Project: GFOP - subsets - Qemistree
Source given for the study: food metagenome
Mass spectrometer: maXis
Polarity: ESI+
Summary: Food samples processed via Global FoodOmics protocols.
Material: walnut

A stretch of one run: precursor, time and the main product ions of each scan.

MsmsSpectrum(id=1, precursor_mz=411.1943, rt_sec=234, msms=[
    (107.084,48),
    (111.078,19),
    (113.058,12),
    (119.083,14),
    (121.098,29),
    (125.094,14),
    (127.073,15),
    (131.083,24),
    (133.099,13),
    (137.095,13),
    (139.074,14),
    (145.099,30),
    (147.079,27),
    (149.094,67),
    (153.089,100),
    (159.077,15),
    (173.130,19),
    (177.088,28),
    (187.145,15),
    (215.140,18),
    (233.150,81),
    (411.192,17)
])

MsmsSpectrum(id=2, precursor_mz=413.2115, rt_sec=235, msms=[
    (107.084,56),
    (111.078,25),
    (119.084,18),
    (121.099,35),
    (125.094,14),
    (127.074,14),
    (131.083,28),
    (133.098,11),
    (137.094,21),
    (145.099,35),
    (147.078,29),
    (149.094,62),
    (153.089,100),
    (159.078,15),
    (173.131,11),
    (177.089,25),
    (187.144,16),
    (215.140,10),
    (217.156,11),
    (233.151,75),
    (234.155,12),
    (235.166,46)
])

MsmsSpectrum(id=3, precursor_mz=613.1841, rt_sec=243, msms=[
    (137.093,12),
    (146.058,21),
    (161.094,36),
    (162.097,6),
    (165.089,52),
    (179.102,8),
    (189.090,10),
    (190.050,6),
    (190.090,5),
    (207.100,33),
    (230.041,73),
    (277.028,7),
    (281.065,6),
    (341.082,11),
    (365.148,9),
    (369.152,10),
    (387.165,7),
    (409.142,27),
    (427.153,100),
    (428.156,12),
    (512.120,5),
    (556.176,10)
])

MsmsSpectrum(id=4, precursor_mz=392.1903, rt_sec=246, msms=[
    (109.101,10),
    (131.048,22),
    (135.112,17),
    (137.057,100),
    (138.060,9),
    (151.110,8),
    (151.146,11),
    (163.073,17),
    (175.146,11),
    (177.002,10),
    (177.090,7),
    (193.156,38),
    (211.166,10),
    (215.091,13),
    (219.014,10),
    (237.024,11),
    (239.144,18),
    (285.131,13),
    (309.134,15),
    (311.169,13),
    (327.143,19),
    (339.142,10)
])

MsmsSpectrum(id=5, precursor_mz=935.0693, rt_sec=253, msms=[
    (153.016,11),
    (259.018,4),
    (277.030,100),
    (278.034,17),
    (303.010,22),
    (304.008,7),
    (321.021,5),
    (345.017,7),
    (385.051,5),
    (411.023,5),
    (427.023,46),
    (428.028,12),
    (429.032,8),
    (445.042,4),
    (447.050,4),
    (453.003,45),
    (454.004,8),
    (455.006,5),
    (471.009,13),
    (597.039,5),
    (615.059,5),
    (935.064,6)
])

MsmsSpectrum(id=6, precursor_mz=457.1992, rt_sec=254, msms=[
    (107.084,5),
    (121.099,5),
    (133.100,100),
    (134.103,9),
    (135.077,8),
    (137.095,52),
    (138.095,10),
    (149.130,17),
    (153.017,18),
    (163.146,10),
    (173.129,5),
    (191.140,25)
])

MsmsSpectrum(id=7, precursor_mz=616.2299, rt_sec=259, msms=[
    (135.079,34),
    (146.058,100),
    (147.061,9),
    (147.078,6),
    (153.016,9),
    (163.073,32),
    (173.130,7),
    (187.109,11),
    (190.047,26),
    (191.065,9),
    (201.125,13),
    (203.140,10),
    (205.119,20),
    (208.058,8),
    (209.079,7),
    (219.136,53),
    (220.139,12),
    (229.120,20),
    (247.130,39),
    (248.133,6),
    (265.141,14),
    (391.169,5)
])

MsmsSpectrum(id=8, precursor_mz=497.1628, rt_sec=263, msms=[
    (153.017,6),
    (219.013,8),
    (237.026,8),
    (285.136,15),
    (309.133,12),
    (327.143,6),
    (339.146,5),
    (351.143,6),
    (393.154,5),
    (411.162,100),
    (412.165,23),
    (420.169,4),
    (429.174,10),
    (430.177,5),
    (453.171,11),
    (494.266,29),
    (494.767,24),
    (495.271,10)
])

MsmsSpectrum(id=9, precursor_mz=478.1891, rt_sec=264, msms=[
    (109.099,13),
    (119.082,7),
    (121.100,8),
    (135.116,19),
    (151.146,10),
    (175.146,11),
    (193.155,16),
    (211.165,27),
    (233.146,14),
    (271.039,15),
    (377.191,8),
    (395.198,48),
    (396.205,6),
    (411.167,46),
    (412.170,6),
    (419.210,8),
    (429.174,10),
    (437.207,100),
    (438.213,21),
    (453.171,9)
])

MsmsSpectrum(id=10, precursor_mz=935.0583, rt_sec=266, msms=[
    (127.036,5),
    (153.016,12),
    (277.030,100),
    (278.036,12),
    (303.010,45),
    (304.013,9),
    (344.997,5),
    (409.013,6),
    (427.024,44),
    (428.021,12),
    (429.043,5),
    (430.045,5),
    (445.032,5),
    (453.004,42),
    (454.002,9),
    (471.016,15),
    (472.015,6),
    (615.051,9),
    (935.059,10)
])

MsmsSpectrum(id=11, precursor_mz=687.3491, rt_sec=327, msms=[
    (97.100,5),
    (145.028,6),
    (153.125,4),
    (163.037,82),
    (164.040,6),
    (175.149,6),
    (179.144,5),
    (181.048,16),
    (217.194,13),
    (235.201,16),
    (236.200,6),
    (253.213,8),
    (327.249,100),
    (328.254,27),
    (489.274,6)
])

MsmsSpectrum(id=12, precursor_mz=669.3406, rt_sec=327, msms=[
    (127.039,5),
    (163.037,64),
    (181.046,20),
    (327.247,20),
    (328.252,7),
    (539.994,7),
    (622.022,100),
    (623.026,26)
])

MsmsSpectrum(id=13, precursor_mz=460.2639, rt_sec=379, msms=[
    (107.083,14),
    (119.084,100),
    (129.054,5),
    (135.078,56),
    (136.083,7),
    (281.133,9),
    (415.197,7)
])

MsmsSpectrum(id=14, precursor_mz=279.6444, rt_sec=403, msms=[
    (86.097,16),
    (98.983,7),
    (104.105,13),
    (112.988,13),
    (124.998,49),
    (128.982,8),
    (131.001,22),
    (136.930,12),
    (139.030,10),
    (149.008,8),
    (154.940,21),
    (162.945,14),
    (166.058,9),
    (172.952,17),
    (180.955,9),
    (181.025,15),
    (184.070,100),
    (190.961,25),
    (198.966,20),
    (216.978,21),
    (240.098,19),
    (257.102,7)
])

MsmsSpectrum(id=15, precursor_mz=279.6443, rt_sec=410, msms=[
    (81.070,7),
    (86.095,15),
    (104.106,44),
    (112.990,18),
    (124.998,20),
    (131.001,22),
    (136.930,16),
    (139.029,14),
    (149.010,15),
    (154.941,15),
    (162.946,9),
    (172.949,13),
    (180.955,21),
    (184.071,100),
    (185.075,6),
    (190.961,7),
    (198.965,29),
    (216.977,24),
    (228.976,16),
    (240.101,8),
    (246.986,8),
    (254.996,7)
])

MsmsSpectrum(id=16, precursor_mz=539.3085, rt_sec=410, msms=[
    (86.097,11),
    (104.105,54),
    (146.981,22),
    (184.072,5),
    (210.965,4),
    (337.205,13),
    (337.270,12),
    (338.273,4),
    (483.243,100),
    (484.245,15),
    (502.330,14),
    (509.768,8),
    (539.302,8)
])

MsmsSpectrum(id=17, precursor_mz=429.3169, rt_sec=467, msms=[
    (146.061,1),
    (160.075,5),
    (335.192,2),
    (339.220,1),
    (398.342,10),
    (399.340,3),
    (410.340,18),
    (411.343,8),
    (429.317,100)
])

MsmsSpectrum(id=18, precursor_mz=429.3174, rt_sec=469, msms=[
    (160.075,7),
    (186.087,3),
    (261.130,4),
    (398.340,10),
    (399.345,3),
    (410.339,25),
    (411.341,6),
    (429.317,100)
])

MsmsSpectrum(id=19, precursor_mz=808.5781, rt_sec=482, msms=[
    (86.097,5),
    (146.981,23),
    (184.073,100),
    (185.076,5),
    (506.362,8),
    (507.368,3),
    (577.520,3),
    (603.540,5),
    (604.529,5),
    (625.512,18),
    (626.515,6),
    (749.510,22),
    (750.517,10),
    (751.506,3),
    (808.578,31)
])

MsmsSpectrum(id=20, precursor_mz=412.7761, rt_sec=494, msms=[
    (86.096,13),
    (125.000,17),
    (136.928,6),
    (163.015,11),
    (184.074,16),
    (190.962,8),
    (216.975,8),
    (231.079,5),
    (246.989,5),
    (319.193,18),
    (335.185,6),
    (337.204,100),
    (338.211,30),
    (339.218,35),
    (340.222,14),
    (341.219,5),
    (341.241,7),
    (355.216,19),
    (357.231,6),
    (359.243,15)
])

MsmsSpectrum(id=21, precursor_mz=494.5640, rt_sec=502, msms=[
    (307.109,9),
    (337.206,7),
    (363.169,7),
    (494.565,100)
])

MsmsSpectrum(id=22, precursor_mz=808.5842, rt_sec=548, msms=[
    (86.096,3),
    (146.982,17),
    (184.073,100),
    (185.076,3),
    (603.536,6),
    (604.534,3),
    (625.517,11),
    (626.521,6),
    (627.525,2),
    (749.510,14),
    (750.515,8),
    (808.584,25)
])

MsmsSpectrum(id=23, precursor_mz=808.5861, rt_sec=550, msms=[
    (86.097,3),
    (146.982,15),
    (164.991,2),
    (184.073,100),
    (185.076,5),
    (603.533,7),
    (625.516,12),
    (626.521,6),
    (749.508,14),
    (750.511,6),
    (751.516,2),
    (808.581,24)
])

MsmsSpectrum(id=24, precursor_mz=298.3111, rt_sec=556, msms=[
    (97.102,3),
    (102.092,2),
    (256.262,48),
    (257.268,10),
    (258.270,3),
    (298.310,100)
])

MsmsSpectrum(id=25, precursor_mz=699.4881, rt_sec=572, msms=[
    (81.069,6),
    (109.100,5),
    (120.965,6),
    (121.099,7),
    (123.118,5),
    (135.117,7),
    (137.132,5),
    (147.120,5),
    (161.136,5),
    (263.235,14),
    (265.253,9),
    (337.274,6),
    (339.290,6),
    (577.523,13),
    (599.504,26),
    (600.508,12),
    (601.519,56),
    (602.525,21),
    (603.534,33),
    (604.545,7),
    (697.469,6),
    (699.478,100)
])

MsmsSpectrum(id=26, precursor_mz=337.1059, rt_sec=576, msms=[
    (256.264,10),
    (257.265,3),
    (298.312,100),
    (299.315,17),
    (337.108,8)
])

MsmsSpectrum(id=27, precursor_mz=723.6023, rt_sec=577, msms=[
    (184.074,2),
    (185.078,1),
    (239.242,1),
    (551.506,7),
    (552.505,3),
    (579.531,1),
    (601.522,1),
    (603.534,1),
    (604.534,1),
    (622.503,1),
    (623.502,2),
    (625.518,1),
    (721.478,2),
    (723.603,100)
])

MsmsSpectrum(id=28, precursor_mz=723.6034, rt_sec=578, msms=[
    (109.102,2),
    (184.074,11),
    (239.237,3),
    (313.274,2),
    (551.503,16),
    (552.513,6),
    (553.510,3),
    (579.531,3),
    (600.510,2),
    (601.516,3),
    (603.540,4),
    (623.495,3),
    (625.519,3),
    (721.483,5),
    (723.602,100)
])

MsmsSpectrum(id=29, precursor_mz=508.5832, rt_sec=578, msms=[
    (482.443,3),
    (494.437,7),
    (506.574,9),
    (508.581,100)
])

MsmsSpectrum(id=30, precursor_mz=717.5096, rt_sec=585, msms=[
    (81.064,5),
    (109.101,6),
    (117.092,9),
    (123.121,7),
    (233.174,8),
    (239.235,6),
    (263.238,6),
    (282.280,5),
    (331.221,5),
    (339.288,5),
    (389.251,8),
    (447.298,6),
    (505.334,7),
    (563.373,6),
    (575.505,100),
    (576.509,32),
    (577.519,48),
    (578.523,17),
    (599.505,5),
    (601.524,5),
    (623.497,4),
    (715.442,6)
])

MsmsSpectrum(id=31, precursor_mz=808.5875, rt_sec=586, msms=[
    (146.983,11),
    (184.074,100),
    (185.076,4),
    (337.108,2),
    (603.536,4),
    (604.541,2),
    (625.520,7),
    (626.525,3),
    (749.509,10),
    (750.516,4),
    (808.585,17)
])

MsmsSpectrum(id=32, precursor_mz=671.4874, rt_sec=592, msms=[
    (155.009,4),
    (239.235,6),
    (263.236,6),
    (313.274,7),
    (333.202,15),
    (335.217,20),
    (336.218,5),
    (337.273,4),
    (391.247,9),
    (575.506,49),
    (576.511,9),
    (577.523,23),
    (578.517,7),
    (646.420,5),
    (646.906,4),
    (668.415,6),
    (669.435,53),
    (669.931,30),
    (671.485,100)
])

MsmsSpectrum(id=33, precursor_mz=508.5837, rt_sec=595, msms=[
    (508.583,100)
])

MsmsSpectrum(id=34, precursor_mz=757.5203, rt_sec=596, msms=[
    (184.074,100),
    (185.077,3),
    (757.521,11)
])

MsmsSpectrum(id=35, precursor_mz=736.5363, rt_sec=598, msms=[
    (99.079,1),
    (108.086,2),
    (117.094,1),
    (125.001,1),
    (175.133,3),
    (184.073,11),
    (233.177,1),
    (474.367,1),
    (482.371,1),
    (577.522,1),
    (597.486,1),
    (599.506,2),
    (734.585,1),
    (736.536,100)
])

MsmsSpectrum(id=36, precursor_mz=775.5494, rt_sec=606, msms=[
    (109.103,5),
    (175.136,7),
    (184.074,73),
    (195.005,26),
    (263.240,5),
    (265.256,7),
    (306.278,6),
    (337.278,7),
    (339.292,5),
    (389.252,8),
    (447.293,9),
    (505.343,5),
    (577.519,6),
    (578.518,5),
    (603.533,37),
    (604.539,11),
    (605.551,10),
    (621.420,7),
    (631.568,100),
    (632.572,55),
    (633.574,15),
    (772.512,6)
])

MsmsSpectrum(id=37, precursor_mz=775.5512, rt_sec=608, msms=[
    (115.076,6),
    (117.093,10),
    (175.134,5),
    (184.074,61),
    (195.004,21),
    (196.074,5),
    (263.239,6),
    (306.285,8),
    (339.293,6),
    (389.255,10),
    (447.295,10),
    (505.339,11),
    (563.378,9),
    (603.541,47),
    (604.541,18),
    (605.549,10),
    (621.421,6),
    (631.569,100),
    (632.572,50),
    (633.576,13),
    (737.501,5),
    (772.529,7)
])

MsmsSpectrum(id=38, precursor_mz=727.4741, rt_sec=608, msms=[
    (87.044,5),
    (120.968,3),
    (184.074,7),
    (200.124,2),
    (533.334,4),
    (552.515,5),
    (591.539,3),
    (603.544,2),
    (604.542,7),
    (605.537,3),
    (626.524,9),
    (627.527,5),
    (629.556,3),
    (704.472,3),
    (704.974,6),
    (705.477,3),
    (724.507,7),
    (727.475,100)
])

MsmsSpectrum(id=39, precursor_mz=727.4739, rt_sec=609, msms=[
    (87.043,3),
    (120.966,3),
    (184.074,7),
    (417.244,3),
    (533.335,2),
    (552.509,6),
    (553.507,2),
    (604.545,8),
    (605.551,2),
    (626.523,9),
    (627.530,3),
    (704.478,6),
    (704.972,4),
    (724.494,8),
    (725.491,3),
    (727.473,100)
])

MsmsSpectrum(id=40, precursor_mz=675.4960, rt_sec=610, msms=[
    (83.089,3),
    (95.086,4),
    (97.103,2),
    (109.101,4),
    (111.114,4),
    (124.089,3),
    (155.011,6),
    (239.237,12),
    (247.246,3),
    (263.243,6),
    (265.230,3),
    (265.254,4),
    (313.278,10),
    (335.224,5),
    (337.271,3),
    (575.429,2),
    (575.505,35),
    (576.513,19),
    (577.521,100),
    (578.525,47),
    (579.529,10),
    (673.498,16)
])

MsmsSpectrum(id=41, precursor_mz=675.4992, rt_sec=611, msms=[
    (81.071,3),
    (85.102,3),
    (95.086,6),
    (109.101,3),
    (123.118,5),
    (155.010,9),
    (221.230,3),
    (239.237,15),
    (245.227,3),
    (263.234,4),
    (265.251,8),
    (266.265,3),
    (313.273,10),
    (339.292,3),
    (393.240,3),
    (575.504,42),
    (576.508,15),
    (577.522,100),
    (578.527,43),
    (579.530,12),
    (673.445,4),
    (673.506,18)
])

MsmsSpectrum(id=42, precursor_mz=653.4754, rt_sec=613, msms=[
    (317.208,6),
    (318.216,3),
    (337.278,4),
    (373.241,4),
    (651.470,4),
    (653.478,100)
])

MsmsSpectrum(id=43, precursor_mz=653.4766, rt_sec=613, msms=[
    (317.210,18),
    (318.218,3),
    (337.273,4),
    (373.243,7),
    (374.241,3),
    (651.464,14),
    (653.480,100)
])

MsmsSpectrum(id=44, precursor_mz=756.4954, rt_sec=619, msms=[
    (184.074,100),
    (185.077,3),
    (756.495,17)
])

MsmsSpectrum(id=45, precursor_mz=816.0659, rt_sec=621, msms=[
    (184.074,100),
    (185.077,7),
    (505.342,3),
    (533.277,5),
    (535.286,4),
    (603.539,3),
    (812.622,9),
    (813.514,49),
    (813.620,8),
    (814.526,37),
    (816.066,87)
])

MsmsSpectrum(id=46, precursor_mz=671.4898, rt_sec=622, msms=[
    (109.100,6),
    (135.119,6),
    (155.010,6),
    (239.239,8),
    (265.257,7),
    (313.274,6),
    (335.224,8),
    (337.273,11),
    (418.271,7),
    (531.366,8),
    (575.511,42),
    (576.512,20),
    (577.524,100),
    (578.526,31),
    (583.400,68),
    (584.405,23),
    (653.479,15),
    (654.482,9),
    (668.401,6),
    (669.421,13),
    (669.936,13),
    (671.482,18)
])

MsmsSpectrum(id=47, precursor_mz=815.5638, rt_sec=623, msms=[
    (184.074,100),
    (185.078,5),
    (215.146,2),
    (577.526,2),
    (603.530,2),
    (812.618,8),
    (813.519,5),
    (813.631,7),
    (815.561,49)
])

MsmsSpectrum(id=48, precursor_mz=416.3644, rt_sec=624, msms=[
    (123.078,5),
    (135.081,4),
    (149.096,3),
    (150.068,9),
    (151.076,100),
    (152.078,11),
    (153.066,3),
    (159.082,2),
    (161.096,3),
    (165.093,3),
    (177.093,24),
    (191.108,16),
    (192.111,4),
    (205.122,11)
])

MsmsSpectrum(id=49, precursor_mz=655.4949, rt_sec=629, msms=[
    (124.088,47),
    (125.084,29),
    (307.112,6),
    (319.226,9),
    (363.172,12),
    (375.251,8),
    (419.233,16),
    (420.236,5),
    (475.301,12),
    (476.306,6),
    (652.470,4),
    (653.475,18),
    (655.494,100)
])

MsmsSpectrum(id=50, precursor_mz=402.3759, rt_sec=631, msms=[
    (105.070,5),
    (107.087,2),
    (119.085,3),
    (132.081,16),
    (133.086,6),
    (150.092,94),
    (151.095,9),
    (402.376,100)
])

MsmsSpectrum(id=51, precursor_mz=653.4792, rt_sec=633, msms=[
    (161.132,1),
    (317.211,7),
    (318.216,2),
    (337.273,1),
    (373.234,2),
    (374.242,1),
    (613.487,1),
    (653.479,100)
])

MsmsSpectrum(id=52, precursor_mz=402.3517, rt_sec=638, msms=[
    (108.057,4),
    (109.066,5),
    (121.065,3),
    (123.045,4),
    (136.053,36),
    (137.060,100),
    (138.067,39),
    (139.072,6),
    (149.061,3),
    (149.097,5),
    (150.068,15),
    (151.074,3),
    (159.080,3),
    (163.076,9),
    (177.092,73),
    (178.097,11),
    (191.109,7),
    (402.352,45)
])

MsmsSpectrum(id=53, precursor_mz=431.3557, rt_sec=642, msms=[
    (137.060,14),
    (149.097,10),
    (151.076,35),
    (163.113,15),
    (165.056,20),
    (165.092,100),
    (166.095,11),
    (167.072,84),
    (168.074,8),
    (175.113,8),
    (177.092,24),
    (179.071,11),
    (179.106,7),
    (189.093,8),
    (191.108,16),
    (193.086,18),
    (203.107,9),
    (205.124,18),
    (207.101,16),
    (219.139,10),
    (429.376,17),
    (431.355,17)
])

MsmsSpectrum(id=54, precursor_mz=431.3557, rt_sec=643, msms=[
    (137.060,15),
    (149.096,10),
    (151.076,43),
    (163.113,17),
    (165.056,27),
    (165.092,88),
    (166.095,11),
    (167.071,100),
    (168.075,9),
    (175.076,8),
    (177.093,20),
    (179.072,13),
    (189.093,10),
    (191.109,16),
    (193.087,15),
    (203.108,10),
    (205.125,15),
    (207.103,20),
    (219.140,7),
    (221.119,8),
    (429.376,12),
    (431.355,15)
])

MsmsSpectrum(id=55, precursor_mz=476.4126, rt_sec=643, msms=[
    (137.061,8),
    (151.076,31),
    (165.056,20),
    (165.093,13),
    (167.070,99),
    (168.074,14),
    (177.096,8),
    (179.072,12),
    (189.092,6),
    (193.087,20),
    (203.108,13),
    (207.102,34),
    (217.118,6),
    (221.119,13),
    (235.135,5),
    (251.047,8),
    (291.300,5),
    (307.112,13),
    (363.172,6),
    (431.356,100),
    (432.360,27),
    (473.347,7)
])

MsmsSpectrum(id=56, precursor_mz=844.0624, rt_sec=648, msms=[
    (87.045,3),
    (184.075,22),
    (200.121,2),
    (359.213,2),
    (417.247,4),
    (475.290,4),
    (533.337,4),
    (591.372,2),
    (592.389,1),
    (599.515,3),
    (600.513,2),
    (649.422,2),
    (650.419,1),
    (707.458,2),
    (708.466,1),
    (765.492,2),
    (766.518,1),
    (820.553,4),
    (822.070,1),
    (823.517,1),
    (841.586,2),
    (844.062,100)
])

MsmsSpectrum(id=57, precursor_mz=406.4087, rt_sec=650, msms=[
    (80.049,5),
    (137.120,5),
    (154.123,20),
    (332.331,17),
    (360.368,5),
    (389.402,5),
    (406.409,100)
])

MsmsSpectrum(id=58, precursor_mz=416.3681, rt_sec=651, msms=[
    (123.081,3),
    (150.068,18),
    (151.076,100),
    (152.082,15),
    (164.084,3),
    (177.093,6),
    (191.108,19),
    (205.123,3),
    (416.367,28)
])

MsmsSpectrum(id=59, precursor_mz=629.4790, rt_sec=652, msms=[
    (317.213,4),
    (337.269,3),
    (373.237,5),
    (629.480,100)
])

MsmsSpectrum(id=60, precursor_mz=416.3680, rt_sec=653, msms=[
    (122.073,2),
    (123.081,3),
    (150.069,17),
    (151.076,100),
    (152.081,15),
    (164.083,3),
    (177.092,5),
    (191.108,16),
    (192.112,2),
    (205.124,2),
    (416.368,24)
])
